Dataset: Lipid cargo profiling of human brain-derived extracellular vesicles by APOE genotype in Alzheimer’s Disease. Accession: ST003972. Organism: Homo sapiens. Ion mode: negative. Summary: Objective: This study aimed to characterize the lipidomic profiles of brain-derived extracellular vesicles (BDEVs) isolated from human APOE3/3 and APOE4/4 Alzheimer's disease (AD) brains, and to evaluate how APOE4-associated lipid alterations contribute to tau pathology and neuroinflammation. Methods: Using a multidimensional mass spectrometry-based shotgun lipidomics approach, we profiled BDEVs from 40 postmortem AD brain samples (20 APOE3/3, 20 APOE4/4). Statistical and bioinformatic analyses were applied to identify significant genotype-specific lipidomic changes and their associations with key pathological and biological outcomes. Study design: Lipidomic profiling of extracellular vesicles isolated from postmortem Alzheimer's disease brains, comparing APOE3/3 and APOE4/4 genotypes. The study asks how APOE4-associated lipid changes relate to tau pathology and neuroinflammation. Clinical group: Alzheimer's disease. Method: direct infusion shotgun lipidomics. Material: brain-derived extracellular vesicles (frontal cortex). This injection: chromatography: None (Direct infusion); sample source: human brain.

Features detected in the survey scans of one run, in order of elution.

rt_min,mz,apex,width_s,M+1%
2.86,755.543,5.3e4,7,-
2.86,863.612,4.7e4,5,-
2.86,740.983,4.7e4,7,-
2.86,672.588,4.6e4,10,-
2.86,817.504,4.5e4,9,-
2.86,603.329,4.3e4,4,-
2.86,856.498,4.3e4,5,-
2.86,628.480,4.1e4,4,-
2.89,795.572,3.9e4,11,-
2.90,798.563,9.8e4,4,-
2.90,768.958,4.9e4,20,-
2.90,835.647,4.5e4,6,-
2.90,707.432,4.0e4,5,-
2.90,860.675,3.4e4,5,-
2.90,840.577,8.1e4,3,-
2.90,856.535,7.5e4,9,-
2.90,858.624,4.7e4,11,-
2.90,930.635,4.6e4,7,-
2.90,753.506,4.6e4,8,-
2.90,741.472,4.5e4,10,-
2.90,937.943,4.1e4,6,-
2.90,920.944,3.3e4,5,-
2.91,794.568,1.1e5,4,-
2.91,743.543,1.0e5,7,-
2.91,790.538,9.9e4,4,-
2.91,822.528,7.2e4,4,72
2.91,729.563,7.2e4,7,-
2.91,842.549,7.0e4,12,-
2.91,741.438,6.7e4,5,-
2.91,800.509,6.7e4,6,-
2.91,724.529,6.5e4,6,-
2.91,804.514,6.3e4,12,-
2.91,772.536,6.3e4,6,-
2.91,752.558,6.2e4,25,-
2.91,585.328,6.1e4,6,-
2.91,796.600,6.1e4,20,-
2.91,731.451,6.1e4,18,-
2.91,752.535,5.8e4,11,-
2.91,700.602,5.6e4,7,-
2.91,845.631,5.6e4,6,-
2.91,793.558,5.6e4,4,-
2.91,573.328,5.5e4,6,-
2.91,728.524,5.5e4,7,-
2.91,971.944,5.4e4,7,-
2.91,973.785,5.3e4,7,-
2.91,669.459,5.3e4,8,-
2.91,763.570,5.2e4,7,-
2.91,574.488,4.9e4,10,-
2.91,815.528,4.7e4,5,-
2.91,594.379,4.4e4,6,-
2.91,644.558,4.3e4,10,-
2.91,821.858,4.2e4,13,-
2.92,842.628,7.6e4,7,-
2.92,871.517,7.3e4,12,-
2.92,742.333,5.4e4,9,-
2.92,677.492,5.3e4,14,-
2.92,922.657,5.3e4,6,-
2.92,765.526,5.0e4,9,-
2.92,844.948,4.6e4,12,-
2.92,657.561,4.5e4,9,-
2.94,866.592,1.4e5,7,-
2.94,711.480,1.0e5,4,-
2.94,784.471,8.5e4,5,-
2.94,950.533,7.6e4,7,-
2.94,819.519,7.5e4,5,-
2.94,911.565,6.8e4,2,-
2.94,631.334,6.7e4,2,-
2.94,592.362,6.1e4,16,-
2.94,866.520,6.0e4,7,-
2.94,603.329,5.8e4,3,-
2.94,772.521,5.7e4,18,-
2.94,706.439,5.5e4,9,-
2.94,808.511,5.5e4,9,-
2.94,860.536,5.5e4,13,-
2.94,713.375,5.4e4,6,-
2.94,823.628,5.4e4,5,-
2.94,965.561,5.4e4,19,-
2.94,916.520,5.3e4,5,-
2.94,792.938,5.3e4,3,-
2.94,856.498,5.2e4,4,-
2.94,599.528,4.2e4,9,-
2.95,711.626,5.2e4,15,-
2.95,854.502,5.1e4,25,-
2.95,762.507,4.9e4,5,-
2.98,844.536,4.3e4,4,-
3.00,752.558,4.2e4,3,-
3.01,660.955,4.1e4,5,-
3.03,774.965,4.3e4,15,-
3.03,632.492,2.8e4,3,-
3.03,642.358,3.5e4,5,-
3.04,845.630,4.8e4,4,-
3.04,833.554,4.2e4,4,-
3.04,984.828,3.7e4,5,-
3.04,753.506,3.6e4,8,-
3.04,754.517,3.6e4,3,-
3.04,823.628,3.3e4,8,-
3.04,698.604,3.0e4,4,-
3.06,835.647,5.2e4,8,-
3.06,669.458,4.6e4,8,-
3.07,866.659,3.8e4,6,-
3.07,781.522,3.1e4,6,-
3.07,724.529,3.1e4,3,-
3.08,819.535,4.8e4,7,-
3.09,930.636,6.7e4,6,-
3.09,741.438,6.4e4,11,-
3.09,918.544,6.0e4,5,-
3.09,798.530,5.9e4,14,-
3.09,573.329,5.9e4,8,-
3.09,892.534,5.7e4,19,-
3.09,823.532,5.4e4,13,-
3.09,784.471,5.2e4,4,-
3.09,867.596,5.1e4,12,-
3.09,847.663,4.9e4,11,-
3.09,603.329,4.9e4,12,-
3.09,863.613,4.8e4,8,-
3.09,865.504,4.6e4,4,-
3.09,866.520,4.3e4,16,-
3.09,639.297,4.3e4,3,-
3.09,820.951,4.3e4,6,-
3.09,627.560,4.1e4,9,-
3.09,858.624,4.1e4,6,-
3.09,807.503,4.1e4,7,-
3.09,599.528,4.0e4,8,-
3.09,741.472,3.9e4,5,-
3.09,560.330,3.9e4,4,-
3.10,804.540,7.1e4,3,-
3.10,935.670,6.1e4,21,-
3.10,889.580,4.6e4,4,-
3.10,827.520,4.0e4,7,-
3.10,975.836,3.4e4,6,-
3.11,630.551,3.8e4,4,-
3.12,772.536,6.1e4,9,-
3.12,711.498,5.6e4,8,-
3.12,844.535,4.7e4,5,-
3.12,574.497,4.5e4,7,-
3.12,594.341,3.9e4,4,-
3.12,728.496,3.9e4,2,-
3.12,819.616,3.5e4,6,-
3.12,813.512,3.5e4,4,-
3.13,790.538,8.0e4,4,-
3.13,802.960,3.8e4,6,-
3.13,754.517,3.7e4,5,-
3.17,877.509,4.2e4,5,-
3.17,649.401,3.7e4,4,-
3.17,916.522,3.1e4,3,-
3.18,630.551,5.4e4,13,-
3.18,821.857,4.8e4,16,-
3.18,602.176,4.1e4,7,-
3.19,871.951,4.4e4,5,-
3.19,714.501,4.2e4,5,-
3.19,845.630,3.9e4,6,-
3.20,798.563,7.6e4,6,-
3.22,597.429,4.0e4,5,-
3.23,850.666,1.3e5,7,-
3.23,791.542,1.3e5,9,-
3.23,790.537,1.1e5,4,-
3.23,822.634,1.1e5,6,-
3.23,830.519,8.8e4,4,-
3.23,850.647,8.6e4,8,-
3.23,858.624,6.0e4,4,-
3.23,856.498,5.9e4,8,-
3.23,746.512,5.8e4,11,-
3.23,769.519,5.6e4,15,-
3.24,812.509,1.2e5,7,-
3.24,808.527,1.1e5,7,-
3.24,786.567,1.1e5,6,-
3.24,968.945,1.1e5,6,-
3.24,804.539,1.0e5,3,-
3.24,711.479,1.0e5,5,87
3.24,564.339,9.8e4,6,-
3.24,900.624,9.8e4,5,-
3.24,643.334,9.3e4,5,-
3.24,742.941,9.0e4,4,-
3.24,889.673,8.9e4,8,-
3.24,874.609,8.3e4,9,-
3.24,850.523,8.0e4,15,-
3.24,871.517,7.9e4,6,-
3.24,723.517,7.6e4,5,-
3.24,622.372,7.6e4,6,-
3.24,669.348,7.4e4,5,-
3.24,710.952,7.4e4,11,-
3.24,754.516,6.9e4,14,-
3.24,865.503,6.8e4,7,-
3.24,599.321,6.6e4,7,-
3.24,915.525,6.6e4,5,-
3.24,833.553,6.6e4,8,-
3.24,804.516,6.4e4,7,-
3.24,561.356,5.9e4,7,-
3.24,762.507,5.7e4,8,-
3.24,850.558,5.5e4,12,-
3.24,793.559,5.5e4,7,-
3.24,883.517,5.5e4,3,-
3.24,706.439,5.5e4,9,-
3.24,779.543,5.5e4,5,-
3.24,728.496,5.4e4,3,-
3.24,835.647,5.1e4,4,-
3.24,584.518,5.1e4,17,-
3.24,844.948,5.0e4,13,-
3.25,803.564,1.1e5,9,-
3.25,625.321,1.0e5,5,-
3.25,780.516,9.9e4,6,-
3.25,863.639,9.1e4,8,-
3.25,861.662,8.7e4,9,-
3.25,949.566,7.4e4,10,-
3.25,851.658,7.1e4,8,-
3.25,744.954,6.5e4,13,-
3.25,971.944,5.3e4,5,-
3.26,866.592,1.4e5,5,-
3.26,934.539,1.3e5,6,-
3.26,809.517,1.2e5,7,-
3.26,818.531,1.1e5,6,-
3.26,674.485,1.1e5,8,-
3.26,751.529,9.1e4,5,-
3.26,619.918,9.1e4,5,-
3.26,902.547,9.1e4,5,-
3.26,757.502,8.3e4,9,-
3.26,671.466,8.0e4,3,-
3.26,558.284,7.7e4,14,-
3.26,935.670,7.6e4,4,-
3.26,703.520,7.1e4,13,-
3.26,837.585,6.8e4,6,-
3.26,736.989,6.7e4,3,-
3.26,731.451,6.7e4,15,-
3.26,781.537,6.4e4,12,-
3.26,818.582,6.0e4,6,-
3.26,836.620,5.8e4,6,-
3.26,592.362,5.4e4,10,-
3.26,753.506,5.3e4,8,-
3.26,914.504,5.2e4,5,-
3.26,672.588,5.1e4,21,-
3.26,632.492,5.0e4,7,-
3.26,660.955,4.8e4,17,-
3.27,821.535,7.8e4,8,-
3.27,860.537,7.0e4,6,-
3.27,594.341,6.4e4,6,-
3.27,682.508,6.3e4,20,-
3.27,574.497,4.7e4,10,-
3.28,574.488,4.8e4,12,-
3.29,785.553,1.3e5,6,-
3.29,780.569,1.1e5,9,-
3.29,859.663,1.0e5,9,-
3.29,806.533,9.3e4,8,-
3.29,826.489,8.9e4,10,-
3.29,911.566,8.9e4,16,-
3.29,916.523,6.8e4,5,-
3.29,800.508,6.5e4,12,-
3.29,815.528,6.5e4,6,-
3.29,740.012,5.9e4,4,-
3.29,868.535,5.9e4,8,-
3.29,847.663,5.6e4,5,-
3.29,669.459,5.6e4,10,-
3.29,765.527,5.5e4,15,-
3.29,915.644,5.4e4,3,-
3.29,763.526,5.3e4,20,-
3.29,845.611,5.3e4,8,-
3.29,711.498,5.2e4,10,-
3.29,648.391,4.8e4,8,-
3.29,556.305,4.4e4,9,-
3.30,728.524,4.1e4,5,-
3.30,701.495,2.9e4,4,-
3.31,649.400,3.6e4,6,70
3.31,894.945,3.0e4,7,-
3.36,854.521,4.1e4,5,-
3.38,700.501,1.1e5,7,-
3.38,804.540,8.2e4,2,-
3.38,784.513,8.1e4,5,-
3.38,865.574,8.0e4,14,-
3.38,785.463,7.5e4,3,-
3.38,772.521,6.9e4,4,-
3.38,823.531,6.8e4,5,-
3.38,807.502,6.7e4,6,-
3.38,798.531,6.7e4,20,-
3.38,834.564,6.6e4,2,-
3.38,736.989,6.3e4,5,-
3.38,669.348,6.1e4,4,-
3.38,870.551,5.9e4,5,-
3.38,677.492,5.8e4,6,-
3.38,723.517,5.4e4,5,-
3.38,769.519,5.4e4,11,-
3.38,851.639,5.4e4,7,-
3.38,973.784,5.3e4,3,-
3.38,707.432,4.9e4,11,-
3.38,799.586,4.7e4,6,-
3.38,819.615,4.5e4,8,-
3.38,634.337,4.5e4,5,-
3.42,790.538,1.1e5,2,-
3.42,794.568,1.0e5,7,-
3.42,752.558,9.9e4,3,-
3.42,643.554,6.8e4,18,-
3.42,682.574,6.8e4,6,-
3.42,856.535,6.6e4,18,-
3.42,793.558,6.4e4,9,-
3.42,853.510,6.1e4,6,-
3.42,627.339,6.0e4,7,-
3.42,804.515,5.3e4,4,-
3.42,854.502,5.0e4,2,-
3.42,599.528,4.4e4,4,-
3.42,975.836,4.0e4,5,-
3.42,902.840,4.0e4,4,-
3.42,984.827,3.9e4,9,-
3.43,762.507,7.5e4,4,-
3.43,851.659,6.3e4,6,-
3.43,585.328,6.1e4,13,-
3.43,669.579,5.8e4,30,-
3.43,602.529,5.6e4,4,-
3.43,845.611,4.6e4,3,-
3.43,585.435,4.4e4,8,-
3.43,971.944,4.0e4,3,-
3.44,670.573,3.4e4,4,-
3.44,842.952,2.8e4,4,-
3.44,860.674,5.3e4,8,-
3.44,795.571,3.9e4,7,-
3.46,899.530,5.6e4,13,-
3.49,859.534,1.1e5,4,-
3.49,822.529,8.2e4,12,73
3.49,594.379,7.8e4,4,-
3.49,881.520,7.7e4,12,-
3.49,827.521,6.5e4,4,-
3.49,784.471,6.2e4,5,-
3.49,986.936,6.1e4,9,-
3.49,808.511,5.9e4,6,-
3.49,935.670,5.5e4,9,-
3.49,573.328,5.5e4,6,-
3.49,915.526,5.4e4,7,-
3.49,559.953,5.2e4,5,-
3.49,886.509,4.9e4,5,-
3.50,934.539,1.0e5,4,-
3.50,791.542,9.4e4,4,-
3.50,949.566,7.7e4,4,-
3.50,915.644,7.2e4,15,-
3.50,865.503,6.4e4,6,-
3.50,795.519,6.2e4,8,-
3.50,660.554,5.7e4,36,-
3.50,669.348,5.2e4,3,-
3.50,804.515,5.2e4,8,-
3.50,844.948,4.7e4,15,-
3.50,627.560,3.6e4,6,-
3.50,657.561,3.3e4,5,-
3.50,847.663,3.1e4,9,-
3.51,840.576,1.2e5,3,-
3.51,711.479,1.1e5,3,-
3.51,949.530,1.1e5,8,49
3.51,843.596,9.1e4,4,-
3.51,586.315,9.0e4,5,-
3.51,844.608,8.9e4,3,-
3.51,757.503,8.2e4,5,-
3.51,792.938,8.1e4,3,-
3.51,798.564,8.0e4,4,-
3.51,800.509,7.9e4,3,-
3.51,558.284,7.8e4,4,-
3.51,853.579,7.2e4,8,-
3.51,837.583,6.9e4,4,-
3.51,703.521,6.9e4,5,-
3.51,659.539,6.6e4,10,-
3.51,772.521,6.5e4,4,-
3.51,892.534,6.2e4,4,-
3.51,694.957,6.2e4,13,-
3.51,592.362,5.8e4,4,-
3.51,677.492,5.5e4,6,-
3.51,648.392,5.4e4,3,-
3.51,781.521,5.4e4,4,-
3.51,886.942,5.2e4,4,-
3.51,858.947,4.5e4,4,-
3.51,706.439,4.4e4,8,-
3.51,988.846,8.2e4,8,-
3.51,661.547,4.3e4,4,-
3.51,797.534,2.8e4,5,-
3.52,711.497,3.1e4,5,-
3.55,876.877,4.3e4,4,-
3.55,871.950,3.6e4,6,-
3.56,602.176,2.8e4,6,-
3.58,975.836,4.3e4,7,-
3.58,833.554,4.1e4,5,-
3.58,914.504,3.1e4,3,-
3.59,853.509,4.9e4,5,-
3.59,835.646,4.8e4,4,-
3.59,919.674,4.5e4,2,-
3.59,729.564,4.2e4,5,-
3.59,728.496,4.1e4,3,-
3.59,718.539,4.1e4,8,-
3.59,854.502,3.6e4,2,-
3.59,851.639,3.5e4,3,-
3.59,765.526,3.5e4,6,-
3.59,856.536,3.5e4,6,-
3.59,820.950,3.4e4,8,-
3.59,756.518,3.2e4,6,-
3.59,919.839,3.0e4,5,-
3.59,638.303,3.0e4,3,-
3.60,644.558,3.1e4,5,-
3.64,800.508,4.6e4,4,-
3.65,631.509,7.2e4,5,-
3.65,741.437,6.0e4,4,-
3.65,947.515,5.6e4,5,-
3.65,584.518,4.3e4,6,-
3.65,715.004,4.0e4,6,-
3.65,661.547,3.6e4,4,-
3.65,818.531,1.4e5,2,-
3.65,776.556,1.4e5,3,-
3.65,752.501,1.3e5,2,-
3.65,712.989,1.3e5,3,-
